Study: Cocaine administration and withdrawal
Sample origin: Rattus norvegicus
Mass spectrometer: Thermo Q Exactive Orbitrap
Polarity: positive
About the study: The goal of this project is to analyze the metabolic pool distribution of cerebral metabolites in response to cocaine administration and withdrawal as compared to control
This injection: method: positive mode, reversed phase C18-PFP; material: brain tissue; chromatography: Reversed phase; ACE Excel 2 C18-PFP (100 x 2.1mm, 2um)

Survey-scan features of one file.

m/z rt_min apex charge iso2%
919.9 5.84 3.2e4 - -
809.8 5.85 9.1e4 - -
556.3 5.85 8.2e4 - -
374.8 5.85 7.2e4 - -
881.9 5.85 6.8e4 1 -
907.1 5.85 6.6e4 1 -
600.6 5.85 6.5e4 - -
633.4 5.85 5.8e4 - -
745.4 5.85 5.6e4 - -
671.6 5.85 4.8e4 - -
548.4 5.85 4.6e4 - -
203.1 5.85 4.6e4 - -
602.3 5.85 4.4e4 - -
597.6 5.85 4.3e4 - -
466.4 5.85 4.2e4 - -
805.6 5.85 3.6e4 - -
910.3 5.85 3.5e4 - -
386.2 5.85 3.3e4 - -
598.5 5.86 1.1e5 - -
284.4 5.86 6.2e4 - -
888.8 5.86 5.2e4 - -
601.2 5.86 4.4e4 - -
677.2 5.86 4.0e4 1 -
408.5 5.86 3.6e4 - -
870.8 5.86 3.4e4 1 -
855.6 5.86 3.2e4 - -
414.3 5.86 1.5e5 - -
387.5 5.86 6.4e4 - -
905.4 5.86 6.1e4 - -
793.1 5.86 5.5e4 1 -
397.0 5.86 5.2e4 - -
593.3 5.86 5.0e4 - -
408.0 5.86 3.9e4 - -
385.2 5.86 3.9e4 - -
333.3 5.86 3.6e4 - -
950.6 5.87 5.8e4 - -
688.3 5.87 3.4e4 - -
620.3 5.88 1.1e5 - -
885.1 5.88 6.2e4 - -
613.3 5.88 5.4e4 - -
724.6 5.88 4.1e4 - -
568.9 5.88 3.9e4 - -
877.5 5.88 3.9e4 - -
723.4 5.88 3.5e4 - -
814.7 5.88 3.5e4 - -
589.7 5.88 3.2e4 - -
716.4 5.89 1.3e5 1 24
614.3 5.89 1.2e5 - -
603.4 5.89 1.0e5 1 -
615.4 5.89 8.7e4 1 -
613.6 5.89 7.7e4 - -
780.6 5.89 7.4e4 1 -
886.0 5.89 6.9e4 - -
933.8 5.89 6.5e4 1 -
908.0 5.89 6.3e4 1 -
599.6 5.89 6.2e4 - -
305.3 5.89 6.1e4 - -
865.5 5.89 6.0e4 1 -
931.6 5.89 5.5e4 1 -
960.0 5.89 5.4e4 1 -
623.3 5.89 5.3e4 - -
584.2 5.89 5.1e4 - -
451.3 5.89 5.0e4 - -
379.2 5.89 4.8e4 - -
758.7 5.89 4.4e4 1 -
585.3 5.89 4.3e4 - -
210.2 5.89 4.2e4 - -
368.6 5.89 4.2e4 - -
586.2 5.89 4.1e4 - -
624.3 5.89 4.1e4 - -
327.3 5.89 4.0e4 - -
709.5 5.89 3.8e4 - -
736.3 5.89 3.7e4 - -
714.9 5.89 3.7e4 - -
518.3 5.89 3.7e4 - -
649.5 5.89 3.6e4 - -
830.8 5.89 3.5e4 - -
138.2 5.89 3.5e4 - -
695.6 5.89 3.5e4 - -
648.5 5.89 3.4e4 - -
707.4 5.89 3.3e4 - -
421.4 5.89 3.2e4 - -
965.9 5.89 3.2e4 1 -
167.2 5.89 1.4e5 1 -
627.3 5.89 1.2e5 1 -
619.5 5.89 9.8e4 - -
849.6 5.89 8.9e4 1 -
632.3 5.89 7.5e4 - -
607.5 5.89 7.4e4 - -
283.2 5.89 7.1e4 - -
491.4 5.89 6.6e4 - -
629.3 5.89 6.5e4 1 -
606.3 5.89 6.5e4 - -
875.9 5.89 6.5e4 - -
384.3 5.89 6.1e4 - -
407.4 5.89 5.8e4 - -
947.7 5.89 5.7e4 1 -
642.3 5.89 5.6e4 - -
631.4 5.89 5.3e4 - -
696.4 5.89 4.9e4 - -
727.7 5.89 4.8e4 - -
911.4 5.89 4.5e4 1 -
910.0 5.89 4.5e4 - -
964.5 5.89 4.1e4 1 -
697.4 5.89 4.1e4 - -
766.5 5.89 4.0e4 - -
864.5 5.89 3.9e4 - -
492.4 5.89 3.9e4 - -
493.4 5.89 3.9e4 - -
562.6 5.89 3.9e4 - -
685.3 5.89 3.8e4 - -
478.3 5.89 3.7e4 - -
715.7 5.89 3.4e4 - -
891.4 5.89 3.4e4 - -
892.4 5.89 3.3e4 - -
712.4 5.89 3.3e4 - -
401.2 5.89 3.2e4 - -
621.2 5.90 9.7e4 1 -
390.5 5.90 8.6e4 - -
881.9 5.90 5.6e4 - -
370.4 5.90 5.4e4 - -
782.6 5.90 4.5e4 - -
972.0 5.90 4.5e4 1 -
728.6 5.90 4.3e4 - -
373.0 5.90 4.2e4 - -
591.4 5.90 3.9e4 - -
741.5 5.90 3.9e4 - -
945.8 5.90 3.8e4 1 -
479.3 5.90 3.7e4 - -
640.3 5.90 3.6e4 - -
380.5 5.90 3.4e4 - -
857.5 5.90 3.3e4 1 -
977.6 5.90 3.3e4 1 -
681.8 5.90 3.3e4 - -
737.6 5.91 8.7e4 - -
905.8 5.91 6.9e4 - -
387.2 5.91 4.6e4 - -
971.3 5.91 4.5e4 - -
770.6 5.91 4.3e4 - -
493.0 5.91 4.0e4 - -
973.7 5.91 3.7e4 - -
694.5 5.91 3.5e4 - -
637.6 5.91 3.5e4 - -
890.2 5.91 3.4e4 - -
758.0 5.91 3.4e4 - -
818.7 5.91 3.4e4 - -
358.5 5.91 3.2e4 - -
187.1 5.91 3.2e4 - -
288.7 5.93 3.7e4 - -
129.1 5.93 3.6e4 - -
198.9 5.94 7.9e4 - -
404.1 5.94 6.9e4 - -
165.0 5.94 3.8e4 - -
586.6 5.94 3.5e4 - -
268.7 5.94 3.2e4 - -
336.2 5.95 4.1e4 - -
660.3 5.96 3.6e4 - -
96.3 5.97 3.7e4 - -
456.1 5.97 3.6e4 - -
882.5 5.97 6.5e4 1 -
422.2 5.97 4.8e4 - -
452.6 5.97 4.5e4 - -
459.1 5.97 3.8e4 - -
619.6 5.98 1.5e5 - -
827.6 5.98 8.2e4 1 26
264.4 5.98 6.8e4 - -
903.5 5.98 6.3e4 - -
784.6 5.98 6.3e4 - -
399.1 5.98 5.2e4 - -
774.7 5.98 3.8e4 - -
781.1 5.98 3.5e4 - -
468.2 5.98 3.2e4 - -
619.2 5.99 1.3e5 - -
896.3 5.99 1.2e5 - -
799.6 5.99 1.1e5 1 -
727.5 5.99 9.6e4 1 -
693.8 5.99 8.8e4 - -
409.6 5.99 8.3e4 - -
729.6 5.99 7.1e4 - -
817.4 5.99 6.3e4 - -
691.1 5.99 6.2e4 - -
730.8 5.99 5.9e4 1 -
913.5 5.99 5.6e4 - -
886.8 5.99 5.5e4 1 -
686.0 5.99 4.6e4 - -
440.1 5.99 4.6e4 - -
408.4 5.99 4.1e4 - -
649.2 5.99 3.7e4 - -
485.0 5.99 3.7e4 - -
747.8 5.99 3.6e4 - -
791.2 5.99 3.2e4 - -
428.3 5.99 1.2e5 - -
901.0 5.99 1.1e5 1 -
826.1 5.99 8.3e4 1 -
453.4 5.99 8.1e4 - -
727.3 5.99 7.6e4 1 -
914.3 5.99 7.6e4 - -
820.1 5.99 7.3e4 1 -
429.3 5.99 6.9e4 - -
798.8 5.99 6.6e4 - -
